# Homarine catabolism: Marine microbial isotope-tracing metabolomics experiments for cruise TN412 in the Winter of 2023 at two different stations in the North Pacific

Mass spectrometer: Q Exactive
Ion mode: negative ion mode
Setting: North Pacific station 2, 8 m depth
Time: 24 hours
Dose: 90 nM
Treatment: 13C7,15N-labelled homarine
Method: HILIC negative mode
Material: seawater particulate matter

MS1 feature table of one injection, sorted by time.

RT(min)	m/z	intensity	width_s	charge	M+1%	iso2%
2.12	118.941	4.4e4	10	-	-	-
2.12	85.040	3.9e4	23	-	-	-
2.12	107.049	3.8e4	10	-	-	-
2.13	138.019	1.7e5	7	-	-	-
2.13	198.078	1.5e5	25	-	-	-
2.13	225.089	8.7e4	28	-	-	-
2.13	129.055	8.4e4	15	-	-	-
2.13	105.055	8.0e4	5	-	-	-
2.13	180.033	6.2e4	5	-	-	-
2.13	201.077	6.2e4	25	-	-	-
2.13	227.016	4.3e4	10	-	-	-
2.15	146.071	1.4e5	11	-	-	-
2.15	579.811	5.2e4	15	-	-	-
2.16	158.046	5.7e4	7	-	-	-
2.16	183.102	5.2e4	10	-	-	-
2.16	204.089	4.7e4	24	-	-	-
2.16	146.054	3.6e4	7	-	-	-
2.18	163.039	5.0e4	10	-	-	-
2.19	61.001	3.2e5	7	-	-	-
2.19	171.011	2.2e5	5	-	-	-
2.19	205.159	1.5e5	417	-	-	-
2.19	72.008	7.4e4	8	-	-	-
2.19	164.082	6.0e4	18	-	-	-
2.19	188.057	5.3e4	19	-	-	-
2.19	187.098	3.5e4	7	-	-	-
2.19	112.039	3.3e4	5	-	-	-
2.21	135.944	1.6e5	104	-	-	-
2.21	151.039	7.1e4	11	-	-	-
2.21	170.996	6.4e4	32	-	-	-
2.21	147.030	5.0e4	21	-	-	-
2.22	75.989	7.7e4	4	-	-	-
2.22	305.124	5.1e4	7	-	-	-
2.22	250.037	4.6e4	27	-	-	-
2.24	213.043	1.3e5	6	-	-	-
2.24	98.955	1.3e5	9	-	-	-
2.25	131.070	2.1e5	5	-	-	-
2.25	283.119	7.9e4	11	-	-	-
2.25	61.027	7.8e4	16	-	-	-
2.25	219.052	7.1e4	4	-	-	-
2.25	139.003	5.4e4	4	-	-	-
2.25	473.283	5.4e4	14	-	-	-
2.27	124.051	2.5e5	32	-	-	-
2.27	157.086	9.5e4	8	-	-	-
2.27	135.970	7.3e4	10	-	-	-
2.27	312.914	4.5e4	6	-	-	-
2.28	245.103	1.6e5	5	-	-	-
2.28	173.118	1.4e5	5	-	-	-
2.28	169.050	5.0e4	7	-	-	-
2.28	431.244	4.5e4	5	-	-	-
2.28	225.161	3.6e4	5	-	-	-
2.28	113.060	3.6e4	5	-	-	-
2.30	199.061	1.6e5	6	-	-	-
2.30	208.110	9.2e4	5	-	-	-
2.30	61.036	8.2e4	9	-	-	-
2.30	143.070	8.0e4	7	-	-	-
2.30	115.039	7.8e4	5	-	-	-
2.30	199.105	6.9e4	7	-	-	-
2.31	204.124	7.6e4	5	-	-	-
2.31	174.067	6.0e4	9	-	-	-
2.33	159.102	5.2e4	6	-	-	-
2.35	61.017	3.1e5	6	-	-	-
2.35	87.044	3.0e5	97	-	-	-
2.35	265.130	1.4e5	6	-	-	-
2.35	209.045	1.3e5	8	-	-	-
2.35	272.019	6.7e4	29	-	-	-
2.35	211.912	5.1e4	6	-	-	-
2.35	559.815	5.0e4	14	-	-	-
2.35	203.093	4.5e4	28	-	-	-
2.38	118.941	5.7e4	8	-	-	-
2.38	74.993	4.4e4	29	-	-	-
2.39	93.045	4.2e4	13	-	-	-
2.39	150.030	4.1e4	9	-	-	-
2.39	117.045	3.9e4	19	-	-	-
2.42	221.155	4.1e4	11	-	-	-
2.42	90.970	4.0e4	16	-	-	-
2.44	579.811	4.1e4	8	-	-	-
2.46	311.169	3.6e4	7	-	-	-
2.49	239.106	3.8e4	7	-	-	-
2.49	139.050	3.5e4	18	-	-	-
2.50	61.001	1.9e5	7	-	-	-
2.50	94.029	9.8e4	8	-	-	-
2.50	84.027	5.9e4	10	-	-	-
2.50	127.050	5.5e4	65	-	-	-
2.50	162.902	5.3e4	6	-	-	-
2.50	109.051	4.9e4	32	-	-	-
2.52	71.013	3.8e4	8	-	-	-
2.53	164.899	3.5e4	7	-	-	-
2.53	124.053	3.3e4	7	-	-	-
2.55	61.004	6.5e4	25	-	-	-
2.58	201.078	5.1e4	60	-	-	-
2.58	115.050	3.8e4	21	-	-	-
2.58	471.943	3.4e4	7	-	-	-
2.59	61.027	7.1e4	26	-	-	-
2.61	144.056	1.5e5	13	-	-	-
2.61	158.046	7.3e4	10	-	-	-
2.61	164.082	4.8e4	28	-	-	-
2.61	201.089	4.3e4	8	-	-	-
2.61	243.100	3.5e4	17	-	-	-
2.61	147.030	3.4e4	15	-	-	-
2.63	115.029	4.9e4	19	-	-	-
2.63	239.106	3.4e4	23	-	-	-
2.64	61.017	2.6e5	12	-	-	-
2.64	211.912	6.7e4	8	-	-	-
2.64	176.082	4.6e4	20	-	-	-
2.67	61.005	6.2e4	31	-	-	-
2.67	112.039	4.5e4	29	-	-	-
2.70	114.935	5.2e4	15	-	-	-
2.72	377.983	4.6e4	19	-	-	-
2.72	123.019	4.6e4	30	-	-	-
2.72	112.998	4.5e4	19	-	-	-
2.72	110.024	4.3e4	17	-	-	-
2.73	61.037	4.5e4	6	-	-	-
2.75	124.051	2.3e5	9	-	-	-
2.75	122.035	2.1e5	9	-	-	-
2.75	139.050	4.6e4	14	-	-	-
2.76	61.001	2.4e5	6	-	-	-
2.76	87.008	4.5e4	8	-	-	-
2.80	337.906	4.1e4	19	-	-	-
2.81	174.067	5.3e4	25	-	-	-
2.81	115.029	4.4e4	8	-	-	-
2.81	154.998	4.3e4	12	-	-	-
2.81	665.780	4.3e4	8	-	-	-
2.81	157.011	3.9e4	19	-	-	-
2.83	72.008	4.8e4	33	-	-	-
2.84	213.074	1.4e5	14	-	-	-
2.84	211.277	3.4e4	16	-	-	-
2.84	71.013	3.3e4	11	-	-	-
2.86	471.944	6.4e4	12	-	-	-
2.86	250.036	3.9e4	14	-	-	-
2.86	85.040	3.7e4	21	-	-	-
2.86	148.112	3.7e4	21	-	-	-
2.87	300.979	1.2e5	5	-	-	-
2.87	117.928	5.4e4	112	-	-	-
2.87	272.922	4.4e4	7	-	-	-
2.89	61.027	7.5e4	11	-	-	-
2.92	226.999	3.6e4	8	-	-	-
2.92	194.905	3.6e4	10	-	-	-
2.93	212.132	4.1e4	41	-	-	-
2.96	121.059	4.2e4	23	-	-	-
2.98	146.054	3.4e4	18	-	-	-
3.01	61.001	2.6e5	6	-	-	-
3.01	122.035	2.0e5	14	-	-	-
3.03	99.008	4.3e4	12	-	-	-
3.04	95.975	4.9e4	96	-	-	-
3.04	73.016	3.6e4	7	-	-	-
3.06	124.990	6.0e4	12	-	-	-
3.06	119.035	4.1e4	12	-	-	-
3.07	115.029	4.8e4	11	-	-	-
3.09	61.036	7.4e4	17	-	-	-
3.09	151.039	4.0e4	25	-	-	-
3.09	337.906	3.7e4	6	-	-	-
3.10	187.073	5.1e4	27	-	-	-
3.10	117.045	4.7e4	26	-	-	-
3.10	134.059	4.2e4	16	-	-	-
3.12	199.073	3.9e4	13	-	-	-
3.13	124.051	2.4e5	38	-	-	-
3.13	122.035	1.8e5	5	-	-	-
3.15	125.035	2.4e5	28	-	-	-
3.15	187.062	9.6e4	8	-	-	-
3.15	204.089	5.2e4	35	-	-	-
3.16	61.005	4.5e4	20	-	-	-
3.18	61.017	2.4e5	5	-	-	-
3.18	191.093	6.2e4	57	-	-	-
3.18	137.046	4.6e4	21	-	-	-
3.18	228.089	4.0e4	6	-	-	-
3.19	121.028	2.5e5	53	-	-	-
3.19	87.008	4.4e4	18	-	-	-
3.21	76.987	1.4e5	13	-	-	-
3.21	238.128	4.6e4	29	-	-	-
3.21	99.008	4.0e4	9	-	-	-
3.21	71.013	3.9e4	5	-	-	-
3.21	101.035	3.9e4	14	-	-	-
3.24	122.035	1.8e5	5	-	-	-
3.24	210.059	1.3e5	25	-	-	-
3.24	300.979	5.5e4	20	-	-	-
3.24	212.876	4.4e4	23	-	-	-
3.24	209.045	4.3e4	20	-	-	-
3.26	127.003	5.2e4	16	-	-	-
3.27	90.009	2.3e5	18	-	-	-
3.27	172.062	1.6e5	6	-	-	-
3.27	148.062	1.3e5	5	-	-	-
3.27	173.046	1.1e5	6	-	-	-
3.27	200.094	9.2e4	17	-	-	-
3.27	160.062	9.0e4	8	-	-	-
3.27	93.019	8.7e4	6	-	-	-
3.27	135.030	8.7e4	9	-	-	-
3.27	120.019	7.1e4	8	-	-	-
3.27	117.020	7.1e4	10	-	-	-
3.27	164.046	7.0e4	7	-	-	-
3.27	79.029	7.0e4	12	-	-	-
3.27	188.057	6.9e4	18	-	-	-
3.27	203.093	6.7e4	7	-	-	-
3.27	146.046	6.7e4	7	-	-	-
3.27	94.040	6.5e4	40	-	-	-
3.27	150.030	6.4e4	10	-	-	-
3.27	149.082	6.4e4	15	-	-	-
3.27	188.093	6.3e4	78	-	-	-
3.27	147.030	6.3e4	23	-	-	-
3.27	140.046	6.0e4	20	-	-	-
3.27	191.057	5.6e4	7	-	-	-
